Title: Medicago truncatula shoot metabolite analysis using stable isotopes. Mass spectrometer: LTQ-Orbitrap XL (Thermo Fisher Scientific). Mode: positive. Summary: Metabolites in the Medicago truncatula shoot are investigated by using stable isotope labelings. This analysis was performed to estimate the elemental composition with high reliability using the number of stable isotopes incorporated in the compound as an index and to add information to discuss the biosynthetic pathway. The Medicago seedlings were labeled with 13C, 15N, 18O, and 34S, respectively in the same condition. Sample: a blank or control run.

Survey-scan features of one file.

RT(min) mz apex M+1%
36.70 464.286 1.4e4 -
36.70 105.042 1.4e4 -
36.70 153.091 1.3e4 -
36.70 709.481 1.2e4 -
36.74 272.222 3.5e4 -
36.74 132.004 1.3e4 -
36.74 348.239 1.1e4 -
36.74 785.575 1.1e4 -
36.74 707.487 9.9e3 -
36.78 239.165 1.2e4 -
36.78 299.186 1.1e4 -
36.81 577.356 1.1e4 -
36.81 284.295 1.0e4 -
36.81 688.464 1.0e4 -
36.81 524.307 9.3e3 -
36.84 115.112 2.3e4 -
36.84 241.180 1.6e4 -
36.84 585.289 1.1e4 -
36.84 337.163 1.1e4 -
36.84 125.096 1.0e4 -
36.88 280.206 1.3e4 -
36.88 283.191 1.2e4 -
36.88 379.173 1.1e4 -
36.88 212.632 1.0e4 -
36.88 1121.999 1.0e4 -
36.88 447.332 9.7e3 -
36.91 333.159 2.3e4 -
36.91 394.746 1.1e4 -
36.91 435.251 9.4e3 -
36.94 279.094 1.2e4 -
36.94 224.186 1.2e4 -
36.94 664.383 1.1e4 -
36.94 402.249 1.1e4 -
36.94 760.514 1.1e4 -
36.94 612.638 1.0e4 -
36.94 859.536 9.5e3 -
36.94 520.313 9.2e3 -
36.98 411.770 2.3e4 -
36.98 393.292 1.6e4 -
36.98 349.199 1.5e4 -
36.98 379.228 1.3e4 -
36.98 851.549 1.2e4 -
36.98 121.034 1.1e4 -
36.98 343.173 1.0e4 -
36.98 117.091 1.0e4 -
36.98 283.225 1.0e4 -
36.98 801.039 9.5e3 -
36.98 299.259 9.3e3 -
37.01 533.258 1.2e4 -
37.01 410.239 1.1e4 -
37.01 619.398 1.0e4 -
37.01 629.316 9.9e3 -
37.04 388.270 1.2e4 -
37.04 501.268 1.1e4 -
37.04 184.986 1.0e4 -
37.04 158.003 9.5e3 -
37.04 358.223 9.4e3 -
37.08 360.238 2.3e4 -
37.08 343.212 1.4e4 -
37.08 374.291 1.0e4 -
37.08 276.175 9.6e3 -
37.12 434.276 1.6e4 -
37.12 194.118 1.3e4 -
37.12 427.195 1.2e4 -
37.12 490.302 1.1e4 -
37.12 105.042 1.1e4 -
37.12 457.241 1.1e4 -
37.12 422.258 9.6e3 -
37.12 566.318 9.2e3 -
37.15 552.339 1.2e4 -
37.19 319.195 9.7e3 -
37.23 374.218 1.5e4 -
37.23 419.316 1.2e4 -
37.23 314.269 1.1e4 -
37.23 279.127 1.0e4 -
37.26 257.193 2.0e4 -
37.26 448.291 1.2e4 -
37.26 388.234 9.3e3 -
37.30 292.206 1.0e4 -
37.30 812.543 9.3e3 -
37.34 253.180 1.5e4 -
37.34 171.102 1.4e4 -
37.34 539.283 1.1e4 -
37.34 577.596 9.7e3 -
37.41 253.216 1.4e4 -
37.41 297.206 1.1e4 -
37.41 188.609 1.1e4 -
37.41 374.291 1.0e4 -
37.41 802.681 1.0e4 -
37.41 294.222 9.5e3 -
37.41 755.626 9.4e3 -
37.41 485.236 9.2e3 -
37.45 758.546 2.0e4 -
37.45 870.602 1.6e4 -
37.45 688.464 1.4e4 -
37.45 495.257 1.3e4 -
37.45 783.648 1.1e4 -
37.45 613.641 1.1e4 -
37.45 379.173 1.1e4 -
37.45 427.195 1.1e4 -
37.45 531.242 1.0e4 -
37.48 470.333 3.4e4 -
37.48 439.231 1.7e4 -
37.48 699.488 1.4e4 -
37.48 329.197 1.3e4 -
37.48 478.265 1.2e4 -
37.48 144.982 1.1e4 -
37.52 551.076 1.9e4 -
37.52 379.228 1.4e4 -
37.52 467.262 9.9e3 -
37.56 347.207 2.6e4 -
37.56 506.297 1.5e4 -
37.56 360.202 1.4e4 -
37.56 392.265 1.2e4 -
37.56 389.236 1.2e4 -
37.56 801.678 1.0e4 -
37.56 357.152 9.7e3 -
37.56 332.280 9.5e3 -
37.60 363.293 2.6e4 -
37.60 201.009 1.3e4 -
37.60 226.159 1.1e4 -
37.60 299.240 1.0e4 -
37.60 187.003 1.0e4 -
37.63 397.755 1.3e4 -
37.63 569.294 1.3e4 -
37.63 541.299 1.2e4 -
37.63 285.170 1.2e4 -
37.67 568.334 1.3e4 -
37.67 285.225 1.2e4 -
37.67 309.207 1.1e4 -
37.70 318.192 3.3e4 -
37.70 403.233 9.4e3 -
37.74 471.247 1.7e4 -
37.74 619.398 1.4e4 -
37.74 854.567 1.3e4 -
37.74 501.268 1.2e4 -
37.74 647.326 1.1e4 -
37.74 248.144 1.1e4 -
37.74 800.674 1.0e4 -
37.77 480.281 1.2e4 -
37.77 579.598 1.2e4 -
37.77 513.232 1.2e4 -
37.77 188.614 1.1e4 -
37.77 229.142 1.1e4 -
37.77 368.218 1.1e4 -
37.77 724.522 1.0e4 -
37.77 358.223 1.0e4 -
37.77 607.621 9.6e3 -
37.81 758.599 1.5e4 -
37.81 782.550 1.4e4 -
37.81 773.554 1.3e4 -
37.81 778.672 1.0e4 -
37.85 239.165 1.1e4 -
37.85 579.527 1.0e4 -
37.85 801.051 9.7e3 -
37.88 522.292 1.5e4 -
37.88 221.637 1.5e4 -
37.88 357.152 1.1e4 -
37.88 343.212 1.1e4 -
37.92 418.749 1.0e4 -
37.96 806.556 1.3e4 -
37.96 806.569 1.2e4 -
37.96 758.535 1.1e4 -
37.96 485.288 1.1e4 -
37.99 453.210 1.6e4 -
37.99 349.199 1.3e4 -
37.99 469.205 1.0e4 -
37.99 469.314 1.0e4 -
38.03 787.662 1.2e4 -
38.03 741.548 1.1e4 -
38.03 614.644 1.1e4 -
38.03 292.206 1.1e4 -
38.03 197.118 1.1e4 -
38.03 280.206 1.0e4 -
38.06 434.239 1.9e4 -
38.06 200.261 1.8e4 -
38.06 439.194 1.5e4 -
38.06 545.258 1.1e4 -
38.06 799.569 1.0e4 -
38.10 387.199 3.4e4 -
38.10 333.204 1.5e4 -
38.10 568.334 1.5e4 -
38.10 121.101 1.2e4 -
38.10 723.482 1.0e4 -
38.10 144.982 9.9e3 -
38.13 457.241 1.8e4 -
38.13 448.291 1.3e4 -
38.13 229.143 1.1e4 -
38.13 360.202 1.1e4 -
38.13 688.420 9.8e3 -
38.17 311.186 3.3e4 -
38.17 527.247 1.5e4 -
38.17 462.271 1.3e4 -
38.17 849.514 1.2e4 -
38.17 460.291 1.1e4 -
38.20 533.258 1.6e4 -
38.20 585.289 1.3e4 -
38.20 607.621 1.3e4 -
38.20 213.149 1.2e4 -
38.20 478.266 1.0e4 -
38.20 188.646 9.6e3 -
38.20 307.152 9.3e3 -
38.24 369.225 2.9e4 -
38.24 283.191 2.1e4 -
38.24 422.276 1.0e4 -
38.28 432.260 1.9e4 -
38.28 802.682 1.2e4 -
38.28 458.279 1.1e4 -
38.28 467.226 9.3e3 -
38.28 802.537 9.2e3 -
38.31 580.334 1.1e4 -
38.35 785.575 1.5e4 -
38.35 220.629 1.4e4 -
38.35 613.320 1.2e4 -
38.35 143.997 1.1e4 -
38.38 200.268 1.8e4 -
38.38 410.256 1.4e4 -
38.38 552.339 1.3e4 -
38.38 306.192 1.3e4 -
38.38 614.645 1.3e4 -
38.38 402.249 1.3e4 -
38.38 309.207 1.3e4 -
38.38 188.643 1.1e4 -
38.38 349.199 1.1e4 -
38.38 597.489 1.1e4 -
38.38 801.063 1.1e4 -
38.42 758.540 2.1e4 -
38.42 406.244 2.0e4 -
38.42 411.200 1.4e4 -
38.42 566.318 1.3e4 -
38.42 377.292 1.2e4 -
38.42 227.128 1.2e4 -
38.42 427.195 1.1e4 -
38.42 548.308 1.0e4 -
38.45 364.270 3.2e4 -
38.45 344.244 1.5e4 -
38.45 228.196 1.3e4 -
38.49 307.188 2.1e4 -
38.49 473.236 1.5e4 -
38.49 469.314 1.0e4 -
38.52 285.206 2.0e4 -
38.52 269.174 2.0e4 -
38.52 247.191 1.9e4 -
38.52 112.018 1.7e4 -
38.52 758.532 1.6e4 -
38.52 624.388 1.4e4 -
38.52 331.321 1.3e4 -
38.52 606.386 1.1e4 -
38.52 758.614 1.0e4 -
38.52 267.196 1.0e4 -
38.56 437.215 1.5e4 -
38.56 264.217 1.4e4 -
38.56 403.233 1.2e4 -
38.56 782.645 1.2e4 -
38.56 724.522 1.1e4 -
38.56 179.107 1.0e4 -
38.59 464.286 2.1e4 -
38.59 368.218 1.6e4 -
38.59 512.307 1.1e4 -
38.63 425.215 3.5e4 -
38.63 417.245 2.8e4 -
38.66 701.477 1.5e4 -
38.66 330.264 1.3e4 -
38.66 490.302 1.1e4 -
38.66 541.299 1.0e4 -
38.66 806.570 1.0e4 -
38.70 205.642 1.6e4 -
38.70 267.159 1.2e4 -
38.70 448.291 9.9e3 -
38.70 187.003 9.7e3 -
38.73 513.268 1.8e4 -
38.73 115.076 1.6e4 -
38.73 806.556 1.4e4 -
38.73 325.202 1.4e4 -
38.73 379.228 1.4e4 -
38.73 437.258 1.4e4 -
38.73 152.947 1.2e4 -
38.73 299.240 1.1e4 -
38.73 801.078 1.0e4 -
38.77 367.176 3.6e4 -
38.77 349.165 2.4e4 -
38.77 306.183 2.0e4 -
38.77 249.109 1.9e4 -
38.77 801.678 1.4e4 -
38.77 501.268 1.3e4 -
38.77 442.214 1.2e4 -
38.77 332.207 1.2e4 -
38.77 812.543 1.1e4 -
38.77 213.149 9.8e3 -
38.80 408.260 1.3e4 -
38.80 228.627 1.1e4 -
38.80 445.225 1.0e4 -
38.80 467.263 9.3e3 -
38.84 511.252 1.8e4 -
38.84 685.445 1.3e4 -
38.84 299.259 1.0e4 -
38.87 144.077 1.5e4 -
38.87 579.527 1.5e4 -
38.87 360.202 1.0e4 -
38.91 253.217 1.4e4 -
38.91 469.205 1.2e4 -
38.91 802.681 1.1e4 -
38.91 487.216 1.0e4 -
38.94 382.248 2.8e4 -
38.94 552.339 1.4e4 -
38.94 330.264 1.2e4 -
38.94 751.541 1.1e4 -
38.98 478.330 1.2e4 -
39.01 331.003 1.6e4 -
39.01 143.997 1.5e4 -
39.01 787.662 1.4e4 -
39.01 339.142 1.3e4 -
39.01 345.152 1.3e4 -
39.01 343.173 1.2e4 -
39.01 700.501 1.1e4 -
39.01 475.216 1.1e4 -
39.01 262.159 1.0e4 -
39.05 409.220 1.7e4 -
39.05 800.582 1.3e4 -
39.05 390.213 1.1e4 -
39.05 574.492 1.1e4 -
39.05 497.273 9.5e3 -
39.08 782.550 3.2e4 -
39.08 758.594 2.5e4 65
39.08 217.105 1.6e4 -
39.08 773.553 1.6e4 -
39.08 524.307 1.5e4 -
39.08 585.289 1.4e4 -
39.08 242.100 1.4e4 -
39.08 606.386 1.3e4 -
39.08 332.280 1.3e4 -
39.08 799.569 1.1e4 -
39.12 782.596 1.7e4 -
39.12 806.570 1.4e4 -
39.12 803.685 1.4e4 -
39.12 823.554 1.2e4 -
39.12 448.291 1.2e4 -
39.12 577.107 1.0e4 -
39.15 423.199 1.8e4 -
39.15 396.223 1.6e4 -
39.15 772.652 1.3e4 -
39.15 910.530 1.1e4 -
39.15 706.475 1.1e4 -
39.15 188.605 1.1e4 -
39.19 411.770 2.9e4 -
39.19 109.101 1.5e4 -
39.19 851.548 1.3e4 -
39.19 458.279 1.1e4 -
39.19 377.292 1.1e4 -
39.19 541.263 1.0e4 -
39.22 539.284 1.5e4 -
39.22 285.225 1.3e4 -
39.22 302.197 1.2e4 -
39.22 299.258 1.0e4 -
39.25 361.277 2.5e4 -
39.25 212.632 1.7e4 -
39.25 288.236 1.4e4 -
39.25 265.217 1.3e4 -
39.25 325.202 1.2e4 -
39.29 605.279 1.7e4 -
39.29 761.646 1.5e4 -
39.29 855.501 1.3e4 -
39.29 153.091 1.2e4 -
39.29 152.947 1.1e4 -
39.29 789.668 1.0e4 -
39.32 688.464 1.5e4 -
39.32 197.117 1.3e4 -
39.32 255.232 1.1e4 -
39.36 272.222 1.8e4 -
39.36 367.209 1.8e4 -
39.36 600.324 1.6e4 -
39.36 365.194 1.6e4 -
39.36 403.234 1.0e4 -
39.39 437.746 2.0e4 -
39.39 277.178 2.0e4 -
39.39 155.143 1.2e4 -
39.42 197.081 1.7e4 -
39.42 851.549 1.2e4 -
39.46 802.537 1.5e4 -
39.46 319.225 1.5e4 -
39.46 522.292 1.4e4 -
39.46 574.492 1.2e4 -
39.46 732.555 1.2e4 -
39.46 332.207 1.2e4 -
39.46 227.128 1.2e4 -
39.46 350.218 1.0e4 -
39.46 349.199 1.0e4 -
39.46 467.262 9.2e3 -
39.49 200.271 1.8e4 -
39.49 153.091 1.3e4 -
39.49 343.248 1.0e4 -
39.52 311.222 3.2e4 -
39.52 799.672 1.2e4 -
39.52 487.216 1.2e4 -
39.52 321.240 1.1e4 -
39.52 213.149 1.0e4 -
39.52 229.143 1.0e4 -
39.52 435.252 1.0e4 -
39.56 520.341 1.8e4 -
39.56 390.249 1.6e4 -
